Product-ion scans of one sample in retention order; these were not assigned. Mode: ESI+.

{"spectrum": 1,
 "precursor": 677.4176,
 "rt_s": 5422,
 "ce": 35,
 "x": [199.087,270.926,283.331,284.988,289.273,319.112,357.234,371.333,401.072,408.504,419.456,463.318,464.438,477.305,484.542,491.422,515.408,519.016,547.136,557.431,571.175,589.376,601.180,615.220,633.123,645.531,654.135,659.583],
 "height": [0.33,0.28,0.35,0.40,0.48,0.30,0.30,0.25,0.41,0.82,0.49,1.00,0.26,0.52,0.38,0.41,0.51,0.28,0.26,0.27,0.35,0.34,0.47,0.56,0.36,0.76,0.25,0.92]}

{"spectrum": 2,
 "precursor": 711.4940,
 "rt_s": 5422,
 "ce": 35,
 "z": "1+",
 "x": [563.319,569.577,599.016,599.629,666.857,693.361],
 "height": [0.06,0.06,0.14,1.00,0.05,0.08]}

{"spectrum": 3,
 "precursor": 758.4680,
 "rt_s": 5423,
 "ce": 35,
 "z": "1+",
 "x": [231.975,281.279,287.297,293.231,307.293,328.973,369.349,433.382,443.174,461.418,474.319,479.188,500.434,511.217,525.512,529.420,541.139,543.598,547.322,561.526,591.474,596.677,605.057,683.509,707.384,715.758,739.952,740.685],
 "height": [0.07,0.14,0.14,0.08,0.12,0.06,0.13,0.08,0.09,1.00,0.07,0.14,0.07,0.29,0.10,0.35,0.08,0.37,0.10,0.16,0.12,0.08,0.18,0.12,0.06,0.11,0.19,0.07]}

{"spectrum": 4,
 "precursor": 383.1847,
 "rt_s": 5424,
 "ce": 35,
 "x": [135.022,217.162,242.978,253.028,295.000,309.210,323.270,347.373,350.997,364.369,365.266],
 "height": [1.00,0.08,0.04,0.05,0.05,0.04,0.61,0.05,0.19,0.15,0.35]}

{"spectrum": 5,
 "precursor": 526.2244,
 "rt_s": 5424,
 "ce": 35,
 "x": [182.012,212.250,215.009,218.925,275.013,282.015,354.264,360.291,373.336,396.202,407.292,415.689,423.023,444.518,451.255,452.317,454.125,459.352,463.490,465.194,466.392,468.262,479.878,480.955,506.535,507.571,508.554,509.427],
 "height": [0.12,0.09,0.11,0.09,0.18,0.10,0.13,0.11,0.07,0.18,0.36,0.07,0.14,0.19,0.20,0.21,0.07,0.20,0.36,0.21,0.15,0.16,0.21,0.13,0.08,1.00,0.60,0.30]}

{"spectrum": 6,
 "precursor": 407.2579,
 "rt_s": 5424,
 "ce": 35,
 "x": [155.046,157.131,181.163,207.140,209.160,211.165,221.128,233.174,239.181,245.075,247.044,249.202,253.306,275.179,277.281,289.319,297.168,298.251,299.271,301.252,305.192,307.208,327.136,331.213,347.116,349.400,363.208,389.304],
 "height": [0.12,0.14,0.09,0.09,0.18,0.16,0.18,0.12,0.40,0.09,0.17,0.09,0.09,0.13,0.13,0.10,0.14,0.23,0.13,0.31,0.16,0.12,0.10,0.13,0.11,0.31,0.13,1.00]}

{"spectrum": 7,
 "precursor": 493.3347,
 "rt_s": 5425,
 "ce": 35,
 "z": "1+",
 "x": [211.112,223.053,242.199,245.033,282.157,284.913,291.249,325.926,335.134,342.131,345.212,349.033,365.405,377.217,379.460,389.252,391.430,393.730,419.358,433.181,435.378,447.305,457.197,461.338,462.073,464.469,469.433,475.256],
 "height": [0.22,0.13,0.35,0.20,0.16,0.22,0.22,0.13,0.14,0.17,0.27,0.13,0.14,0.23,0.12,0.15,0.12,0.16,1.00,0.93,0.28,0.38,0.19,0.35,0.12,0.20,0.12,0.92]}

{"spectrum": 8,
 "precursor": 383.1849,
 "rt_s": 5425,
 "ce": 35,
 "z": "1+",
 "x": [135.075,217.100,243.025,309.297,323.208,325.224,351.133,365.166],
 "height": [1.00,0.08,0.07,0.08,0.67,0.07,0.30,0.31]}

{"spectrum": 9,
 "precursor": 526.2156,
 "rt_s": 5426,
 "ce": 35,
 "x": [151.108,162.958,206.799,210.233,231.053,235.165,251.088,253.088,268.143,299.119,340.724,351.355,359.304,392.065,393.351,411.194,423.291,452.389,463.169,465.118,466.435,477.008,480.241,481.568,484.177,505.249,507.450,508.435],
 "height": [0.10,0.09,0.10,0.06,0.06,0.13,0.15,0.06,0.20,0.10,0.06,0.06,0.09,0.06,0.06,0.07,0.08,0.06,0.07,0.15,0.11,0.07,0.15,0.08,0.06,0.06,0.50,1.00]}

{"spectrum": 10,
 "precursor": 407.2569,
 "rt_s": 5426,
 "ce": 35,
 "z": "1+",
 "x": [154.923,165.157,195.062,211.058,221.135,223.140,233.203,235.187,239.157,245.148,247.164,255.201,265.152,275.162,285.281,286.982,297.137,298.235,301.252,305.263,307.099,319.259,321.347,331.387,349.217,365.313,371.389,389.140],
 "height": [0.19,0.11,0.13,0.43,0.17,0.16,0.21,0.19,0.68,0.17,0.17,0.24,0.13,0.39,0.28,0.16,0.16,0.57,0.23,0.28,0.32,0.23,0.12,0.23,0.48,0.19,0.28,1.00]}

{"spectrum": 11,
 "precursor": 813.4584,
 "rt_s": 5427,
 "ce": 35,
 "x": [633.317,651.440],
 "height": [0.08,1.00]}

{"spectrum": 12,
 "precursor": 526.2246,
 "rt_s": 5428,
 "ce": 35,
 "x": [184.980,187.936,205.157,254.940,268.156,297.198,301.315,312.986,353.207,357.987,387.194,394.348,410.130,431.067,434.105,436.249,440.168,452.026,462.367,463.313,466.786,468.115,479.987,490.466,491.130,498.312,508.298,509.119],
 "height": [0.19,0.19,0.25,0.23,0.49,0.49,0.26,0.30,0.48,0.26,0.25,0.27,0.20,0.38,0.19,0.30,0.51,0.27,0.25,0.53,0.19,0.53,0.27,0.34,0.63,0.20,1.00,0.95]}

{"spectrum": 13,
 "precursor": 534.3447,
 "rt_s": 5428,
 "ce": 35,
 "x": [237.149,240.231,281.033,283.321,296.674,299.071,322.892,325.129,327.280,336.117,368.705,408.227,409.187,412.651,424.978,426.663,427.275,428.063,488.529,498.137,498.977,516.089,517.330],
 "height": [0.04,0.05,0.27,0.05,0.06,0.05,0.05,0.16,0.06,0.06,0.10,0.06,0.04,0.04,0.09,0.14,0.14,0.06,0.07,0.31,1.00,0.25,0.16]}

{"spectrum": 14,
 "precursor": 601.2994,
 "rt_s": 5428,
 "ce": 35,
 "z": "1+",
 "x": [181.189,220.174,277.253,279.226,281.262,309.336,323.040,325.366,335.367,336.197,345.082,353.217,375.248,393.244,415.452,427.233,453.230,471.354,503.147,511.289,538.285,539.292,551.421,555.289,565.228,582.630,583.409,584.226],
 "height": [0.09,0.09,0.19,0.10,0.10,0.25,0.14,0.13,0.11,0.09,0.19,0.25,0.12,0.09,0.13,0.12,0.09,0.10,0.10,0.18,0.14,0.12,0.10,0.08,0.15,0.15,1.00,0.21]}

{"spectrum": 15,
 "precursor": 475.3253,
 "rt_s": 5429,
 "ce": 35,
 "x": [271.092,313.252,341.183,391.238,419.277,439.316,457.251],
 "height": [0.08,1.00,0.13,0.07,0.20,0.05,0.26]}

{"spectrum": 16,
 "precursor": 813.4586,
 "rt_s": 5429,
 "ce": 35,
 "x": [633.421,651.389,795.433],
 "height": [0.18,1.00,0.05]}

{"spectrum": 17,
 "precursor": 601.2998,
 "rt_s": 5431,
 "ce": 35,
 "x": [191.219,211.159,229.217,263.213,283.187,309.088,313.361,329.078,353.334,365.337,376.253,385.134,393.235,396.663,414.897,445.217,455.365,459.482,463.136,469.287,513.324,541.383,543.403,555.317,565.137,582.510,583.336,584.020],
 "height": [0.07,0.10,0.08,0.16,0.08,0.20,0.14,0.15,0.07,0.09,0.07,0.08,0.08,0.11,0.11,0.08,0.07,0.10,0.09,0.21,0.08,0.12,0.23,0.10,0.42,0.19,1.00,0.08]}

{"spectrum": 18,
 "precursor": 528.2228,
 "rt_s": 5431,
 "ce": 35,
 "x": [190.171,222.200,251.076,252.833,263.115,303.167,327.393,331.376,348.237,376.058,382.444,384.314,385.697,388.440,391.382,395.039,396.163,411.419,435.136,464.564,467.485,468.258,481.509,493.391,497.071,500.924,509.695,510.467],
 "height": [0.16,0.13,0.21,0.30,0.13,0.25,0.21,0.14,0.20,0.21,0.25,0.13,0.21,0.14,0.16,0.22,0.15,0.39,0.16,0.21,0.16,0.26,0.28,0.32,0.26,0.14,1.00,0.40]}

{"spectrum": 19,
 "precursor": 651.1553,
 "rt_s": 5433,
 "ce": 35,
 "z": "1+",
 "x": [271.074,272.135,313.241,476.347,519.360,520.256,537.259,566.058,591.387,633.451,634.399],
 "height": [1.00,0.93,0.04,0.06,0.39,0.81,0.05,0.14,0.05,0.11,0.05]}

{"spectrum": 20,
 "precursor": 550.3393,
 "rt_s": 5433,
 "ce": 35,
 "x": [201.142,213.009,277.228,290.278,296.357,301.187,301.881,308.901,315.112,350.033,378.252,390.429,396.325,433.673,434.854,442.540,462.544,480.743,491.376,492.368,502.585,510.233,513.491,523.582,530.119,532.177,533.080,541.389],
 "height": [0.10,0.10,0.13,0.08,0.15,0.19,0.08,0.11,0.09,0.09,0.13,0.07,0.14,0.10,0.07,0.06,0.41,0.20,0.21,0.11,0.13,0.10,0.10,0.07,0.08,1.00,0.31,0.19]}

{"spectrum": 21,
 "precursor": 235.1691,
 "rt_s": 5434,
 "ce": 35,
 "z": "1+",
 "x": [95.051,107.023,111.037,119.027,120.980,123.131,124.998,133.045,136.988,141.099,147.033,151.146,159.089,161.060,165.032,175.148,177.137,179.122,189.208,193.153,199.076,207.141,217.141],
 "height": [0.04,0.05,0.04,0.05,0.24,0.10,0.10,0.08,0.11,0.10,0.06,0.08,0.06,0.06,0.06,0.31,0.05,0.46,0.77,0.07,0.05,0.05,1.00]}

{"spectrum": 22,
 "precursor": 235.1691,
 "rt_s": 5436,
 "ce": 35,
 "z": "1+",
 "x": [107.024,119.094,120.993,123.014,125.068,133.018,135.039,137.004,140.921,147.134,151.072,161.050,165.021,175.054,176.980,179.018,189.145,193.118,199.185,207.148,217.144],
 "height": [0.05,0.06,0.25,0.07,0.16,0.08,0.06,0.14,0.12,0.08,0.06,0.06,0.06,0.37,0.06,0.41,0.91,0.06,0.06,0.13,1.00]}

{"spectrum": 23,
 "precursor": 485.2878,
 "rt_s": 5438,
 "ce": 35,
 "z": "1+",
 "x": [162.105,181.168,186.895,191.134,192.132,203.110,205.147,219.087,223.219,233.021,252.963,307.054,323.269,325.091,337.157,353.189,362.011,383.240,385.276,400.087,402.425,413.286,425.444,439.241,443.447,449.026,455.261,467.163],
 "height": [0.06,0.10,0.09,0.24,0.06,0.08,0.06,0.08,0.06,0.13,0.07,0.06,0.06,0.12,0.09,0.10,0.15,0.10,0.28,0.09,0.06,0.07,0.20,0.22,0.06,0.08,0.21,1.00]}

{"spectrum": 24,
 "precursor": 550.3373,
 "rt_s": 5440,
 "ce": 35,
 "x": [191.223,242.870,249.222,255.198,301.314,317.768,334.029,345.353,395.744,417.019,418.403,433.421,435.399,460.325,461.460,478.456,480.256,487.590,490.229,491.534,492.472,497.340,504.107,514.143,515.088,520.548,531.709,532.696],
 "height": [0.12,0.10,0.18,0.11,0.12,0.11,0.09,0.17,0.21,0.12,0.12,0.10,0.08,0.10,0.20,0.08,0.09,0.09,0.09,0.18,0.26,0.08,0.09,0.15,0.14,0.08,1.00,0.26]}

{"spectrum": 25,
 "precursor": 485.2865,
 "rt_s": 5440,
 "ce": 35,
 "x": [191.061,194.928,223.258,233.288,237.180,247.002,279.213,287.304,297.247,309.218,319.275,353.257,357.041,367.166,369.422,383.139,393.301,405.129,411.706,425.259,427.228,439.008,441.201,443.366,449.279,451.390,467.244,468.554],
 "height": [0.43,0.15,0.15,0.33,0.27,0.13,0.21,0.20,0.29,0.29,0.17,0.93,0.22,0.22,0.42,0.13,0.18,0.15,0.18,0.74,0.18,0.22,0.16,0.24,0.19,0.16,1.00,0.12]}

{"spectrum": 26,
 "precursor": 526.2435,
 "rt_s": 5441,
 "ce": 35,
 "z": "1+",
 "x": [168.920,178.074,188.125,253.176,257.127,277.987,284.176,294.154,308.380,322.183,327.229,332.084,364.958,376.285,383.136,395.218,404.879,413.258,421.414,431.489,468.180,472.272,480.414,483.502,490.214,496.550,507.861,508.742],
 "height": [0.19,0.11,0.10,0.09,0.12,0.14,0.10,0.25,0.21,0.08,0.17,0.19,0.14,0.16,0.10,0.16,0.10,0.13,0.12,0.08,0.10,0.17,0.16,0.16,0.28,0.21,1.00,0.71]}

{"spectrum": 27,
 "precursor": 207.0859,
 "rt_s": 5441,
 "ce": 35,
 "x": [88.922,119.053,128.956,133.028,145.078,147.005,149.031,151.016,176.095,189.001],
 "height": [0.07,0.06,0.09,0.18,0.09,0.10,0.13,0.28,0.04,1.00]}

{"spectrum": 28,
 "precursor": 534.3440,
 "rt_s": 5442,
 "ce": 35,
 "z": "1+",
 "x": [192.145,207.051,227.058,253.159,265.882,281.124,283.347,295.978,310.056,317.056,368.302,384.449,386.207,394.231,402.943,426.876,466.291,471.450,472.737,473.966,477.296,490.302,497.819,499.073,500.490,507.257,516.093,517.336],
 "height": [0.13,0.08,0.09,0.33,0.08,0.10,0.23,0.14,0.11,0.07,0.13,0.12,0.11,0.10,0.07,0.31,0.09,0.08,0.11,0.23,0.11,0.09,0.16,0.71,0.09,0.17,0.86,1.00]}

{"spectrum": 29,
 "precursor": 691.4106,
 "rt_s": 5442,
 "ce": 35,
 "x": [229.228,257.228,357.210,419.331,441.404,479.226,487.309,511.328,519.481,529.298,547.480,599.035,631.560,655.471,673.372],
 "height": [0.05,0.08,1.00,0.05,0.04,0.04,0.04,0.12,0.05,0.48,0.07,0.05,0.05,0.05,0.25]}

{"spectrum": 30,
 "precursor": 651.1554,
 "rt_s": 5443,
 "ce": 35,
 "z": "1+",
 "x": [271.072,433.146,475.116,519.056,565.127],
 "height": [1.00,0.06,0.04,0.69,0.05]}

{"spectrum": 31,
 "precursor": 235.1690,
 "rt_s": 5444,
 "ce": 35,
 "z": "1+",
 "x": [118.971,121.062,122.061,125.089,133.969,135.122,137.091,137.941,141.125,148.007,151.020,162.078,166.079,175.075,176.079,180.019,190.122,194.211,195.017,200.149,208.182,218.088,221.008],
 "height": [0.04,0.12,0.16,0.05,0.05,0.04,0.08,0.05,0.04,0.06,0.12,0.05,1.00,0.09,0.31,0.24,0.71,0.09,0.06,0.04,0.07,0.85,0.06]}

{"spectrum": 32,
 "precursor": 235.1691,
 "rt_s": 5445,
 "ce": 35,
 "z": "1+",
 "x": [121.045,122.034,126.117,137.006,137.927,147.964,150.994,162.053,166.092,176.048,178.982,180.160,190.185,195.047,200.181,208.130,218.093,221.090],
 "height": [0.13,0.10,0.06,0.10,0.06,0.04,0.10,0.05,0.78,0.29,0.07,0.22,0.57,0.05,0.04,0.06,1.00,0.08]}

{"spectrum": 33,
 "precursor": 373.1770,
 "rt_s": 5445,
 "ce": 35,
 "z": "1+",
 "x": [111.046,115.007,133.070,134.931,168.806,175.152,185.025,186.960,188.185,191.151,207.095,208.068,214.034,217.792,231.261,244.241,279.030,284.977,285.978,296.252,298.309,312.361,316.047,325.264,326.279,339.321,359.331,365.303],
 "height": [0.17,0.08,0.18,0.10,0.08,0.07,0.11,0.29,0.12,0.20,0.21,0.08,0.18,0.10,0.07,0.12,0.25,0.18,0.11,0.15,0.20,1.00,0.09,0.19,0.19,0.14,0.24,0.08]}

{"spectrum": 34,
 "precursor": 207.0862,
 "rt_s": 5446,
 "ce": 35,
 "x": [88.876,119.045,121.001,128.896,132.949,145.055,146.989,149.011,151.083,189.106],
 "height": [0.05,0.06,0.05,0.06,0.17,0.07,0.09,0.13,0.23,1.00]}

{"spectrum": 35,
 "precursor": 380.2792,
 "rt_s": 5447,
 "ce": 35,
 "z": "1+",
 "x": [114.095,189.236,197.101,207.081,217.216,235.063,243.878,246.197,261.990,266.167,269.102,279.862,286.225,291.209,302.271,303.229,311.078,317.128,317.863,320.275,322.339,330.669,335.997,338.230,341.988,361.697,362.325,363.096],
 "height": [0.07,0.07,0.06,0.13,0.06,0.22,0.10,0.10,0.19,0.10,0.08,0.27,0.07,0.06,0.08,0.06,0.08,0.17,0.09,0.17,0.19,0.05,0.15,0.12,0.09,0.24,1.00,0.21]}

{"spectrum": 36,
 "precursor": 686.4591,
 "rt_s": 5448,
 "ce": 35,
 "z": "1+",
 "x": [241.104,248.157,251.122,358.978,374.203,384.337,386.317,390.914,405.299,423.825,431.022,434.228,464.720,478.307,483.975,487.695,501.339,521.174,556.680,586.153,591.600,611.762,612.460,636.528,637.418,651.106,667.932,668.669],
 "height": [0.52,0.18,0.28,0.25,0.41,0.32,0.21,0.23,0.37,0.21,0.35,0.23,0.27,0.22,0.32,0.32,0.35,0.38,0.36,0.28,0.31,0.67,0.22,0.22,0.35,1.00,0.92,0.49]}

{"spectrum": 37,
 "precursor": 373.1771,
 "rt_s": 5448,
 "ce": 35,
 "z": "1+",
 "x": [115.118,125.065,150.892,163.934,169.216,184.880,206.195,216.074,217.241,229.851,248.194,274.044,279.265,281.785,282.883,287.299,291.331,296.737,300.295,311.219,325.276,330.186,338.243,338.872,343.389,355.432,356.430,357.100],
 "height": [0.20,0.08,0.13,0.08,0.11,0.09,0.10,0.17,0.10,0.09,0.11,0.15,0.16,0.16,0.09,0.14,0.23,0.13,0.09,0.09,0.11,0.12,0.18,0.26,0.13,0.53,1.00,0.08]}

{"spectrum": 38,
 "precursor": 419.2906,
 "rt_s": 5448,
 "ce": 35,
 "x": [137.172,148.987,189.205,211.010,212.877,217.240,235.027,247.225,253.132,257.262,271.311,274.056,289.090,303.050,319.060,327.275,328.975,335.202,345.166,351.196,357.221,359.202,361.317,373.211,375.123,391.020,401.271,401.974],
 "height": [0.12,0.14,0.11,0.06,0.13,0.26,0.35,0.12,0.07,0.06,0.11,0.09,0.07,0.08,0.31,0.06,0.09,0.22,0.16,0.09,0.13,0.14,0.21,0.08,0.14,0.07,1.00,0.12]}

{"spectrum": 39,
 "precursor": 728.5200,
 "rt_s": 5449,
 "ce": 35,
 "x": [323.160,327.208,331.045,334.309,369.342,397.990,401.286,420.399,425.180,437.172,449.323,460.149,472.443,512.060,517.450,530.591,531.363,565.106,593.349,594.302,596.587,598.128,599.549,675.503,683.111,693.250,710.807,711.559],
 "height": [0.08,0.07,0.08,0.07,0.07,0.07,0.07,0.12,0.12,0.17,0.13,0.11,0.08,0.11,0.08,0.08,0.26,0.10,0.08,0.15,0.08,0.12,0.37,0.19,0.10,0.61,1.00,0.13]}

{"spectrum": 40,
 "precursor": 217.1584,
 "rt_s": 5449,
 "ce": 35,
 "x": [119.087,121.049,130.952,133.005,143.058,145.054,147.117,157.107,159.111,161.057,171.163,173.159,174.991,189.046,199.060,202.009],
 "height": [0.31,0.10,0.11,0.18,0.09,0.26,0.25,0.82,0.30,0.43,0.21,0.40,0.97,0.35,1.00,0.13]}

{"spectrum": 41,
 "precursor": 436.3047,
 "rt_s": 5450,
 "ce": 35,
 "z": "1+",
 "x": [156.947,172.802,185.084,207.122,213.247,217.249,260.250,278.344,281.182,286.708,302.225,321.997,324.402,325.283,355.264,356.370,368.743,373.278,376.198,378.239,379.219,390.763,401.062,417.355,418.317,419.203,420.154,421.416],
 "height": [0.11,0.18,0.11,0.08,0.19,0.11,0.08,0.13,0.10,0.13,0.11,0.19,0.24,0.09,0.13,0.15,0.17,0.26,0.27,0.27,0.09,0.39,0.27,0.09,1.00,0.38,0.17,0.10]}

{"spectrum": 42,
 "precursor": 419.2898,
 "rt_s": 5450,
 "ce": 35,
 "x": [148.957,153.146,189.068,196.893,206.807,212.969,217.175,225.125,235.157,277.197,283.111,286.997,303.196,317.346,318.746,327.396,335.283,345.355,356.932,357.667,359.312,361.360,377.071,383.228,391.039,401.353,402.246,410.459],
 "height": [0.09,0.21,0.14,0.13,0.31,0.26,0.16,0.09,0.71,0.13,0.12,0.11,0.16,0.09,0.39,0.09,0.44,0.18,0.14,0.11,0.31,0.41,0.14,0.16,0.17,1.00,0.09,0.15]}

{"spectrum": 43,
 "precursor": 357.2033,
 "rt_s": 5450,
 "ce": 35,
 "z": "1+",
 "x": [257.037,258.112,340.347],
 "height": [0.37,1.00,0.89]}

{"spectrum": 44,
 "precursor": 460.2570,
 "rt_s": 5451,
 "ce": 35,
 "x": [141.156,220.979,235.289,236.172,271.993,290.173,293.006,305.264,309.852,324.952,329.236,351.130,352.859,354.871,357.421,369.880,377.242,385.133,398.027,400.383,401.356,403.299,411.409,414.344,415.286,424.978,442.674,443.386],
 "height": [0.14,0.49,0.07,0.10,0.05,0.07,0.06,0.08,0.07,0.09,0.34,0.09,0.14,0.15,0.08,0.13,0.08,0.07,0.06,0.26,0.08,0.05,0.20,0.38,0.17,0.39,1.00,0.21]}

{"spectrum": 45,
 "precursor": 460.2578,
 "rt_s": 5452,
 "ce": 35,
 "x": [166.803,209.767,214.154,234.188,251.031,255.855,268.908,294.241,304.206,351.154,354.351,355.033,360.888,368.129,377.343,401.771,403.155,410.411,414.196,414.938,418.376,424.655,425.298,427.444,429.488,441.692,442.330,442.944],
 "height": [0.16,0.16,0.11,0.14,0.11,0.11,0.16,0.17,0.12,0.33,0.28,0.11,0.37,0.37,0.42,0.18,0.38,0.19,0.39,0.15,0.28,1.00,0.15,0.15,0.44,0.82,0.96,0.84]}

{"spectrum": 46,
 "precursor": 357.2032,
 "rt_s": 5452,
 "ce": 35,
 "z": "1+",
 "x": [257.236,258.232,314.255,340.370],
 "height": [0.41,1.00,0.07,0.98]}

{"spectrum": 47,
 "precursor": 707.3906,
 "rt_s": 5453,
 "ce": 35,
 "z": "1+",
 "x": [221.067,231.218,365.209,423.392,431.431,455.349,456.169,459.508,493.502,507.516,519.376,530.427,533.373,539.255,541.463,564.520,573.285,595.352,605.552,621.212,633.565,644.987,646.476,647.398,653.871,674.470,675.485,689.272],
 "height": [0.18,0.14,0.21,0.19,0.13,0.35,0.21,0.18,0.86,0.27,0.17,0.19,0.17,0.36,0.21,0.20,0.14,0.18,0.18,0.56,0.15,0.27,0.32,0.84,0.17,0.18,0.20,1.00]}

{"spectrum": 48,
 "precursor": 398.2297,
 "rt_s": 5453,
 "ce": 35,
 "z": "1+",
 "x": [126.070,190.884,193.990,205.762,210.215,216.821,236.997,239.217,284.065,293.235,297.349,298.226,307.194,308.219,312.271,320.166,333.308,338.292,349.355,352.247,362.206,367.069,368.020,370.390,374.816,379.168,380.322,381.147],
 "height": [0.10,0.09,0.08,0.16,0.14,0.08,0.07,0.07,0.12,0.07,0.06,0.07,0.25,0.07,0.10,0.09,0.12,0.23,0.12,0.43,0.21,0.21,0.09,0.18,0.07,0.07,1.00,0.17]}

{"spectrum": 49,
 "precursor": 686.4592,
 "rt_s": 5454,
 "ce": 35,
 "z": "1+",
 "x": [225.071,259.318,279.044,299.315,305.037,351.313,355.121,356.909,357.933,373.295,404.710,430.928,435.387,437.245,440.105,459.682,481.384,525.280,540.624,558.239,582.355,602.660,618.494,626.695,627.995,629.419,633.150,669.067],
 "height": [0.17,0.21,0.21,0.26,0.20,0.45,0.17,0.22,0.26,0.17,0.53,0.30,0.20,0.21,0.42,0.20,0.36,0.29,0.29,0.33,0.65,0.24,0.25,0.26,0.40,1.00,0.77,0.85]}

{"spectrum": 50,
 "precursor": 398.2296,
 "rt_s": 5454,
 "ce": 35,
 "x": [136.085,179.220,209.153,221.132,244.034,275.116,282.209,286.115,322.072,335.202,337.992,339.138,340.263,349.045,352.344,356.880,366.936,370.406,380.229,381.251,383.395],
 "height": [0.08,0.07,0.06,0.10,0.06,0.05,0.07,0.06,0.06,0.08,0.06,0.07,0.12,0.12,0.15,0.05,0.32,0.06,1.00,0.16,0.05]}

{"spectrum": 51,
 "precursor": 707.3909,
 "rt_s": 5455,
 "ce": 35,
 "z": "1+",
 "x": [227.221,253.301,283.315,360.346,391.704,408.215,421.105,437.426,449.107,475.494,479.200,482.985,493.273,519.404,521.018,522.210,546.504,550.972,551.797,561.779,564.974,577.281,604.303,647.271,661.421,664.116,671.191,689.339],
 "height": [0.22,0.45,0.19,0.17,0.19,0.26,0.27,0.23,0.22,0.23,0.19,0.17,1.00,0.53,0.18,0.21,0.55,0.18,0.33,0.16,0.17,0.28,0.18,0.36,0.21,0.19,0.25,0.80]}

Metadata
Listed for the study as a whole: Petroselinum crispum, blank sample
MS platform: LTQ-FT (Thermo Fisher Scientific)
Sample: tissue: shoot; cultivar: Paramount; treatment: greenhouse grown, 15N labeled; organism: Petroselinum crispum
Title: LC-MS analysis of parsley
Repository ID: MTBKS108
